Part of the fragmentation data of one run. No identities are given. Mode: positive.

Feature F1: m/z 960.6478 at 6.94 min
strong (>30%): 480.3437 522.3538 523.3582
medium (5-30%): 184.0731 339.2909 438.2980 481.3459 482.3600 524.3594
weak (<5%): 104.1058 419.2566 439.2984 483.3642 504.3459

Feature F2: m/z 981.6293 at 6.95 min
strong (>30%): 502.3217 544.3358 546.2837
medium (5-30%): 441.2459 480.2975 480.3399 482.3565 485.2558 503.3365 504.2933 504.3341 522.3570 545.3387 547.2754

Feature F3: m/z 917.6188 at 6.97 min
strong (>30%): 339.2924 438.2971 480.3091 480.3391 481.3041 482.3651
medium (5-30%): 104.0528 173.1349 218.1127 244.0979 462.3008 486.2644 769.0922 866.0119

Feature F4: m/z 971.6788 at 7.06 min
strong (>30%): 508.3745
medium (5-30%): 104.1058 508.2784 509.3761 510.3599
weak (<5%): 365.3043 464.3097 506.3228 506.3562 509.2818 511.3556

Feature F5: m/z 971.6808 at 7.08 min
strong (>30%): 508.3747
medium (5-30%): 464.3132 506.3608 507.3633 508.2782 509.3781 510.3518 510.4010
weak (<5%): 365.3188 429.3069 509.2924 522.3702 630.6162 737.4152

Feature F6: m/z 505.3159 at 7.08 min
strong (>30%): 104.1061 184.0730
medium (5-30%): 124.9996 240.0989 365.3026
weak (<5%): 86.0927 98.9817 105.1091 181.0275 334.3068 361.2733 363.2899 366.3073

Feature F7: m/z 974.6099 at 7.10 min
strong (>30%): 464.3130 508.3737
medium (5-30%): 353.3089 387.6920 423.2935 452.3068 465.3127 466.3283 506.3773 507.3694 509.3821 510.3501 545.7980 650.8407

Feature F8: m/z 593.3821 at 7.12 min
strong (>30%): 200.1366 211.2059 268.2249 382.2692 383.2699 398.2736 432.2266 467.3553 544.3440 578.1401
medium (5-30%): 240.2416 319.1383 404.2299 443.3015

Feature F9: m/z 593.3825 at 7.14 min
strong (>30%): 200.1333 268.2259 382.2731 467.3664 544.3424 545.3415 577.1365
medium (5-30%): 147.1105 228.1320 253.1025 285.1530 373.2823 383.2777 432.2236

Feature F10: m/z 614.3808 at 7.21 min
strong (>30%): 138.0539 168.0636 204.0865 264.2671 520.5118 521.5092
medium (5-30%): 186.0750 205.0894 265.2708 282.2823 366.1378 490.5006 502.5001 504.5160

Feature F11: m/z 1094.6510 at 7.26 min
strong (>30%): 490.3326 494.3221
medium (5-30%): 353.3041 354.3077 433.2679 476.3099 491.3326 495.3254
weak (<5%): 341.3003 452.3058 498.3553 583.3350 648.1928 680.2175

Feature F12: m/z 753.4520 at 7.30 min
strong (>30%): 753.4507
medium (5-30%): 137.0797 184.0758 185.0746 203.1786 337.2660 363.2916 419.2627 497.3584 577.5261 578.5186 579.5212 682.4196 683.4041

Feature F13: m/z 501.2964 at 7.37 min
strong (>30%): 461.2632
medium (5-30%): 341.3026 361.2729 443.2519 462.2659
weak (<5%): 145.9999 342.3087 477.2215 495.2356

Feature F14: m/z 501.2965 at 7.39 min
strong (>30%): 461.2644
medium (5-30%): 341.3015 361.2726 443.2519 462.2744
weak (<5%): 121.1010 133.1034 251.1668 358.2169 362.2776 363.2863 461.3526 470.7857 479.7737

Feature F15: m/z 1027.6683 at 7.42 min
strong (>30%): 546.3510
medium (5-30%): 104.1081 487.2816 524.3724 547.3559 548.3570
weak (<5%): 504.3018 509.3672 525.3750 548.2892 549.2952 550.3858 631.3684 982.5414

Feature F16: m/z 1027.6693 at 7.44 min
strong (>30%): 546.3546 547.3583
medium (5-30%): 104.1046 361.2548 487.2734 504.3097 524.3752 525.3673 546.4134 548.4137 549.3066 560.4052 958.4953 976.5437

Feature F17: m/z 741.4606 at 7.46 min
strong (>30%): 120.0799 279.1723 320.1045
medium (5-30%): 121.0838 132.0992 164.1479 184.0751 280.1716 338.1220 346.1727 366.1342 463.3022 492.4639 605.5509

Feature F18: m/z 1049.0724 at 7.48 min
strong (>30%): 524.3708 526.3138
medium (5-30%): 275.0708 340.2906 341.3062 342.3388 366.1404 525.3735 527.3021 603.5414 843.7922 1020.5471 1027.5790 1046.5736

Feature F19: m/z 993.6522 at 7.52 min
strong (>30%): 468.3430
medium (5-30%): 425.3022 426.3090 450.3351 451.3346 466.3311 469.3482 470.3485 524.3665 525.3660
weak (<5%): 341.3034 468.4513 508.3134 860.6087

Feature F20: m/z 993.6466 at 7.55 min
strong (>30%): 466.3278 467.3274 468.3440
medium (5-30%): 312.3276 341.3037 421.2666 425.3054 448.3218 469.3475 508.3011 510.3875 526.3134 527.3176 532.3723

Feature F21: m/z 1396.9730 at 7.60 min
strong (>30%): 466.3278
medium (5-30%): 467.3322 468.3398 931.6520 932.6561
weak (<5%): 510.3888 933.6628

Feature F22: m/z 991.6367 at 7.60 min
strong (>30%): 466.3280
medium (5-30%): 312.3233 341.3024 448.3148 467.3310 468.3376 510.3842 524.3732 526.3170
weak (<5%): 294.3097 421.2737 508.3020 511.3980 527.3160

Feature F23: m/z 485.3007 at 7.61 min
strong (>30%): 445.2690
medium (5-30%): 176.9932 341.3017 342.3095 427.2536
weak (<5%): 120.9877 140.0691 308.9488 312.3204 364.9728 428.2593 446.2719 448.2410 461.2267

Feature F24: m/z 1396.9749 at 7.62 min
strong (>30%): 466.3275
medium (5-30%): 467.3360 468.3311 509.3693 510.3984 511.4019 931.6490 932.6484
weak (<5%): 466.3976 469.3318 508.3823 550.4094 933.6494 1063.6885

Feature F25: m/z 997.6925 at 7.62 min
strong (>30%): 530.3550 532.3723 533.3713
medium (5-30%): 104.1050 425.2926 449.3340 466.3327 468.3347 473.3099 508.3726 510.2936 510.3954 511.3984 531.3571

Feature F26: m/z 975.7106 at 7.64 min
strong (>30%): 508.3744 510.3901
medium (5-30%): 509.3785 510.2883 511.3012 511.3943
weak (<5%): 104.1058 135.1190 337.2738 366.1501 373.2037 508.3196 633.2970 662.4351

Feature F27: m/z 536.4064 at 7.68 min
strong (>30%): 104.1068 184.0732 536.4078
medium (5-30%): 124.9990
weak (<5%): 86.0942 105.1129 105.1284 147.1250 167.9783 185.0789 186.0788 282.2802 355.3147 518.3964

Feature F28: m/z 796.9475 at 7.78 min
strong (>30%): 184.0734 204.0861 366.1402
medium (5-30%): 138.0554 168.0617 195.0003 339.2899 367.1457 368.1488 471.2490 520.5029 606.5815 794.5237 794.5992

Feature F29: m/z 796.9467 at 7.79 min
strong (>30%): 184.0723 366.1384
medium (5-30%): 138.0610 168.0666 204.0857 339.2918 367.1402 520.5147 607.5587 655.5544 664.2624 697.5182 731.2783 794.6027

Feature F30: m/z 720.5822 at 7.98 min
strong (>30%): 184.0733
medium (5-30%): 127.0085 184.1536 185.0734 340.3005 540.4705 664.4752
weak (<5%): 294.2833 474.2648 551.5106 577.5441 605.5322 665.4721 685.6535

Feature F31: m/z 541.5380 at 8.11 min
strong (>30%): 256.2625 283.2670 284.2942 340.3233 522.5240
medium (5-30%): 257.2604 264.2674 266.2807 284.2663 285.2737 302.3108 341.3230 390.3728 523.5285

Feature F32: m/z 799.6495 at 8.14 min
strong (>30%): 184.0721
medium (5-30%): 138.0574 168.0648 185.0735 195.0022 204.0832 264.2639 366.1388 461.2672 520.5165 797.5162
weak (<5%): 140.0626 367.1427 462.2611

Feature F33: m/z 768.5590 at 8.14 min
strong (>30%): 184.0728 578.5259
medium (5-30%): 164.0066 176.9897 195.0091 389.3025 577.5151 579.5229 580.5330 605.5455 627.5370 631.5571 709.5150 768.5555

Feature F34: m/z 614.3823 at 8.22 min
strong (>30%): 138.0538 168.0650 204.0858 264.2674 366.1388 520.5079
medium (5-30%): 126.0541 169.0665 186.0745 265.2754 282.2789 502.4996 504.5137 521.5078

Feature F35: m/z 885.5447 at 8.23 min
strong (>30%): 283.0220 627.5331 628.5464 885.5511
medium (5-30%): 184.0751 189.1626 341.3079 423.0717 603.5312 604.5601 605.5549 606.5525 625.5187 629.5568

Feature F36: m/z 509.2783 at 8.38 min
strong (>30%): 509.2798
medium (5-30%): 453.2146
weak (<5%): 135.1195 180.9932 184.0689 191.1133 251.0856 307.1963 321.1426 322.1208 372.9810 378.7283 384.1928 455.2365

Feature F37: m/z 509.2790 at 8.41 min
strong (>30%): 509.2779
medium (5-30%): 184.0741 453.2166
weak (<5%): 123.0396 124.9999 143.0058 191.0968 249.2181 264.0584 334.3381 397.1630 428.3360 433.2981 490.2894

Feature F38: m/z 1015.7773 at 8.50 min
strong (>30%): 711.5387 712.5457
medium (5-30%): 586.4181 652.4653 653.4606 713.5307
weak (<5%): 185.0753 538.4268 587.4208 654.4827 713.5724 716.4170 774.9586 886.5400

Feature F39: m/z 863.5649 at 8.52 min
strong (>30%): 184.0712 603.5307 604.5370 605.5516
medium (5-30%): 84.0790 95.0785 131.0833 135.1136 137.1329 247.0573 509.2793 606.5507 713.9705 808.1578

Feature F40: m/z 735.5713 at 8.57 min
strong (>30%): 184.0723 379.2805
medium (5-30%): 380.2844
weak (<5%): 381.2871

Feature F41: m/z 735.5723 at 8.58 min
strong (>30%): 184.0728 379.2804
medium (5-30%): 185.0737 380.2818 597.4846
weak (<5%): 98.0527 185.0955 186.0773 209.0785 269.2207 279.2751 340.2916 378.2280 677.4407

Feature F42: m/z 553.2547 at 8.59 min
strong (>30%): 553.2553
medium (5-30%): 378.4142 379.4095 419.1774
weak (<5%): 98.9821 115.0345 132.0872 138.1325 223.1016 263.1700 279.2662 299.0709 373.7610 507.2711

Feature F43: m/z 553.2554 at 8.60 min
strong (>30%): 553.2564
medium (5-30%): 378.4077 379.4106 419.1798
weak (<5%): 123.0443 135.0753 135.1201 140.0673 226.0439 296.1213 369.3405 376.3272 474.1169 551.4131

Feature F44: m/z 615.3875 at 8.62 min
strong (>30%): 138.0537 168.0630 186.0768 204.0846 264.2659 522.5198 540.5352 541.5307
medium (5-30%): 205.0864 366.1367 367.1474 502.5013 520.5090 523.5294

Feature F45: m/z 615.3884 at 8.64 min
strong (>30%): 138.0541 168.0638 204.0841 264.2681 366.1344 520.5049 522.5239 540.5352 553.3571 612.4343
medium (5-30%): 104.1045 186.0752 502.5007 523.5292

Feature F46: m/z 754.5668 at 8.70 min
strong (>30%): 184.0714 363.2916
medium (5-30%): 164.0078 195.0067 274.0940 307.2967 364.2890 365.2955 392.2920 578.5214 579.5166 614.5543 615.5737 751.5758

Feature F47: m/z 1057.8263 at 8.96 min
strong (>30%): 725.5554 726.5573
medium (5-30%): 666.4789 667.4824 727.5604

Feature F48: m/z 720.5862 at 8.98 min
strong (>30%): 184.0723
medium (5-30%): 185.0763 542.4884 666.4796
weak (<5%): 146.9821 542.5605

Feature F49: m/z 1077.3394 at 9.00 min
strong (>30%): 725.5520 726.5598
medium (5-30%): 703.5683 727.5663
weak (<5%): 184.0800 402.3401 644.4318 704.5770 705.5721 741.5285 742.5745 743.5599 1038.2275 1074.8516

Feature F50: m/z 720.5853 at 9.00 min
strong (>30%): 184.0731
medium (5-30%): 146.9820 542.4935 666.4857
weak (<5%): 185.0771 339.2941 720.5934

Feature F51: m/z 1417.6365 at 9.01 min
strong (>30%): 703.5748 704.5692 1406.1533 1407.1420
medium (5-30%): 184.0734 185.0688 699.7723 705.5656 706.5831 725.5491 726.5581 1408.1483 1409.1530
weak (<5%): 704.4585

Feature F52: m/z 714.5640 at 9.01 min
strong (>30%): 184.0721 703.5687
medium (5-30%): 185.0767 339.2893 340.2830 542.4874 652.4709 666.4761 667.4861 704.5775 711.5427 712.5530
weak (<5%): 86.0983 668.4837

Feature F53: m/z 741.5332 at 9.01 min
strong (>30%): 184.0718
medium (5-30%): 86.0950 104.1074 162.9559 231.1652 538.5385 597.4858 605.5507 666.5237 682.4473 683.4929 684.4924 741.5273
weak (<5%): 359.2496

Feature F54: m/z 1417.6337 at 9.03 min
strong (>30%): 703.5762 704.5723 1406.1305 1407.1399 1408.1550
medium (5-30%): 185.0893 705.5958 725.5463 725.5898 1150.3982 1406.2028 1406.7146 1408.2455 1409.1459

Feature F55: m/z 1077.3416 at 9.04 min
strong (>30%): 725.5512 726.5605
medium (5-30%): 703.5744 727.5623
weak (<5%): 586.5786 690.2320 726.6600 728.5760 741.5422 742.5907 747.5856 847.6207 893.7401 1077.3508

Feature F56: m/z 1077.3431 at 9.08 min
strong (>30%): 725.5499 726.5588
medium (5-30%): 704.5789 727.5607
weak (<5%): 503.3100 600.3210 726.0046 726.7631 728.5634 742.5280 1074.3517 1074.8434 1074.9005

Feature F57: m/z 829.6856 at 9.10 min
strong (>30%): 184.0727
medium (5-30%): 185.0775 645.4892 769.4745 770.4838
weak (<5%): 146.9814 646.4892 647.4952 771.4757 826.6710 829.6833

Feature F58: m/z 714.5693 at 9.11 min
strong (>30%): 184.0727
medium (5-30%): 185.0761 666.4923 667.4883 703.5762 704.5822
weak (<5%): 339.2889 653.4725 668.4896 705.5858 706.5903 711.5433 712.5349 714.5652

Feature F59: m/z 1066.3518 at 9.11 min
strong (>30%): 184.0746 703.5734 704.5789 725.5562
medium (5-30%): 705.5891 726.5555
weak (<5%): 727.5580 727.6108

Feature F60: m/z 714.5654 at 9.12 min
strong (>30%): 184.0730 703.5714
medium (5-30%): 185.0775 666.4808 667.4836 704.5747
weak (<5%): 339.2856 340.2870 542.4837 652.4747 655.4670 705.5928 711.5488 712.5007

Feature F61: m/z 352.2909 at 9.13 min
strong (>30%): 184.0731 264.2688
medium (5-30%): 86.0956 124.9978 185.0780 265.2715
weak (<5%): 82.0617 95.0837 143.0090 151.0854 256.2573 266.2738

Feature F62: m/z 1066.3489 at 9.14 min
strong (>30%): 703.5718 704.5775 725.5531
medium (5-30%): 184.0711 705.5822 726.5565
weak (<5%): 666.4861 727.5684 1020.0732

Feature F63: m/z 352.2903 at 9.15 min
strong (>30%): 184.0728 264.2690
medium (5-30%): 124.9979 185.0758 265.2720
weak (<5%): 82.0617 86.0946 107.0923 208.2067 247.2486 256.2607

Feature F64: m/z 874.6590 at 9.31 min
strong (>30%): 184.0723
medium (5-30%): 146.9787 518.4942 536.4988 576.5049 813.5831 872.5745 872.6550 874.6608
weak (<5%): 480.2083 607.3835 759.5384 816.2153 871.7261

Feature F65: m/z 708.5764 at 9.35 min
strong (>30%): 184.0727
medium (5-30%): 185.0761 186.0772
weak (<5%): 705.5790

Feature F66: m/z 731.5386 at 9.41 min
strong (>30%): 184.0726 339.2870
medium (5-30%): 337.2773 392.2906 521.5173 589.5566 590.5506 591.5646 667.4852 668.4908 727.5641 728.5637 728.6063 731.5365

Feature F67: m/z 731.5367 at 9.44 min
strong (>30%): 184.0727
medium (5-30%): 339.2849 340.2950 392.2900 589.5557 590.5563 668.4950 669.4938 727.5591 728.5632 729.5829 731.5397
weak (<5%): 337.2728 471.7824

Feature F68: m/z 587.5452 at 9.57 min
strong (>30%): 587.5450
medium (5-30%): 89.0566 104.1085 125.0027 146.9781 174.1032 184.0735 190.9938 267.0452 299.1415 333.1799 529.3651 530.3607 573.3166

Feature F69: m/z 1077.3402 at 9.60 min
strong (>30%): 725.5533 726.5603
medium (5-30%): 184.0708 666.4854 703.5847
weak (<5%): 614.4535 704.5995 726.7656 727.5676 743.5870 756.5589

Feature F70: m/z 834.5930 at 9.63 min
strong (>30%): 184.0717 236.2358 264.2683 492.4760 493.4794
medium (5-30%): 237.2383 265.2719 282.2778 462.4669 474.4677 494.4875 816.5841 817.5837 834.5908

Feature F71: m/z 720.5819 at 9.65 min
strong (>30%): 184.0730
medium (5-30%): 185.0740 542.4905 666.4820
weak (<5%): 146.9830 577.5193

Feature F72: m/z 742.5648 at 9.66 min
strong (>30%): 184.0723 605.5443
medium (5-30%): 185.0743 247.2438 599.5015 600.5051 606.5546 682.4813 683.4805
weak (<5%): 146.9819 162.9537 339.2860 681.4759 742.5641

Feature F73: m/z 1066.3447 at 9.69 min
strong (>30%): 703.5789 704.5707 725.5535
medium (5-30%): 159.0946 184.0794 204.9214 705.5547 706.5966 726.5580 727.5750 857.5944
weak (<5%): 191.0976 564.5411 703.3458

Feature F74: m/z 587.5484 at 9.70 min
strong (>30%): 587.5457
medium (5-30%): 104.1052 125.0009 184.0711 240.1071 529.3653 530.3641
weak (<5%): 101.0719 107.0858 527.3401 585.4489

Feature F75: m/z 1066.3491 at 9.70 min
strong (>30%): 703.5723 704.5746 725.5566 726.5538
medium (5-30%): 184.0756 704.5265 705.5882 706.5834 727.5623
weak (<5%): 810.6199 864.6010 906.4064 997.6917 1041.0684

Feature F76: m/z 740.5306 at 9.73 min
strong (>30%): 184.0724 599.5068
medium (5-30%): 146.9808 163.1482 185.0737 211.0425 263.2348 337.2678 558.4904 600.5016 601.5109 605.5538 682.4692 738.5599

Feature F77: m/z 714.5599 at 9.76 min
strong (>30%): 184.0738
medium (5-30%): 125.0005 185.0779 339.2916 542.4881 666.4799 667.4836
weak (<5%): 146.9778 282.2740 298.2030 543.4876 573.4871 577.5590 698.5565

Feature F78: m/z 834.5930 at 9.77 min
strong (>30%): 184.0728 492.4773
medium (5-30%): 236.2351 264.2656 282.2760 474.4766 493.4741 777.5425 816.5850 830.6932
weak (<5%): 146.9888 186.0744 651.5354 789.5674

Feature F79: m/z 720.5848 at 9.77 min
strong (>30%): 184.0726
medium (5-30%): 361.2710 362.2441 542.4917 666.4890
weak (<5%): 86.0927 121.1001 125.0027 140.0714 146.9769 157.1025 164.9891 185.0736 280.2660

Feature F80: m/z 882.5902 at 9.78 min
strong (>30%): 184.0743 882.5918
medium (5-30%): 878.7009 879.7018
weak (<5%): 131.0672 185.0763 191.1114 277.1472 283.0352 381.0345 463.3326 495.3005 604.5513 880.7182

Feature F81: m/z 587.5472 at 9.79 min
strong (>30%): 587.5483
medium (5-30%): 104.1050 529.3676
weak (<5%): 114.0641 124.9977 158.0585 177.1622 181.0264 184.0746 240.0951 295.2495 425.2874 473.3094 530.3896

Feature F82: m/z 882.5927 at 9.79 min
strong (>30%): 184.0723 882.5931
medium (5-30%): 185.0766 879.7054 880.7039
weak (<5%): 283.0132 284.0112 293.1041 506.4914 519.4903 592.4614 738.3480 768.5753 878.6797

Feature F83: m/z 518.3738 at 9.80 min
strong (>30%): 361.1913
medium (5-30%): 184.0720 185.0790 224.0508 249.0760 305.1318 306.1309 345.2638 348.3608 362.1955 362.2283 417.2498 418.2549 473.3161

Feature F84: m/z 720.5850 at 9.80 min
strong (>30%): 184.0728
medium (5-30%): 185.0752 542.4904 666.4842
weak (<5%): 124.9986 146.9818 186.0757 264.2621 361.2723 577.5245 718.5710 720.5812

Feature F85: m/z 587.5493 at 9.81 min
strong (>30%): 587.5475
medium (5-30%): 104.1064 124.9998 184.0712 529.3579
weak (<5%): 74.0044 98.9921 111.0459 146.9800 239.0884 253.1380 303.1678 313.1232 584.4281

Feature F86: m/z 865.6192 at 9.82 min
strong (>30%): 184.0714 262.2527 263.2545 519.4998 520.4969 865.6218
medium (5-30%): 264.2637 393.3042 495.2971 500.4748 518.4915 522.4958 843.5999 844.6046

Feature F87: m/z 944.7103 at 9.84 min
strong (>30%): 236.2397 602.5837 603.5928 926.6784
medium (5-30%): 264.2709 265.2778 584.5626 585.5781 604.5829 620.6024 703.5745 761.0522 860.4282 927.6944

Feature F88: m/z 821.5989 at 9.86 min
strong (>30%): 184.0730
medium (5-30%): 185.0768 821.5981
weak (<5%): 86.0954 114.0885 146.9826 181.1010 184.1141 231.1781 305.9801 761.4750 763.4978 764.5590 818.5306

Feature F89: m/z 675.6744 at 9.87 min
strong (>30%): 184.0739 321.3176 338.3413
medium (5-30%): 97.1038 111.0799 111.1175 125.0948 149.1292 184.1745 240.2302 303.3057 322.3190 339.3438 340.3430

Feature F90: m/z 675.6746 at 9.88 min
strong (>30%): 184.0719 338.3427
medium (5-30%): 83.0855 149.1342 185.0726 193.1921 198.1816 207.2094 254.2470 282.2783 303.3067 321.3135 322.3158 339.3448

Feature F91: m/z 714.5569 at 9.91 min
strong (>30%): 184.0717
medium (5-30%): 185.0787 339.2882 573.5017 666.4789 703.5719 704.5698 714.5541
weak (<5%): 104.1084 449.3268 542.4669 543.4002 655.4325 667.4796

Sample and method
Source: Homo sapiens
Acquired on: maXis
Material: sputum
Extract: ethyl acetate and methanol
Method: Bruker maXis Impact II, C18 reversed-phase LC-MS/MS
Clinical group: cystic fibrosis
Study: Longitudinal CF Sputum Samples
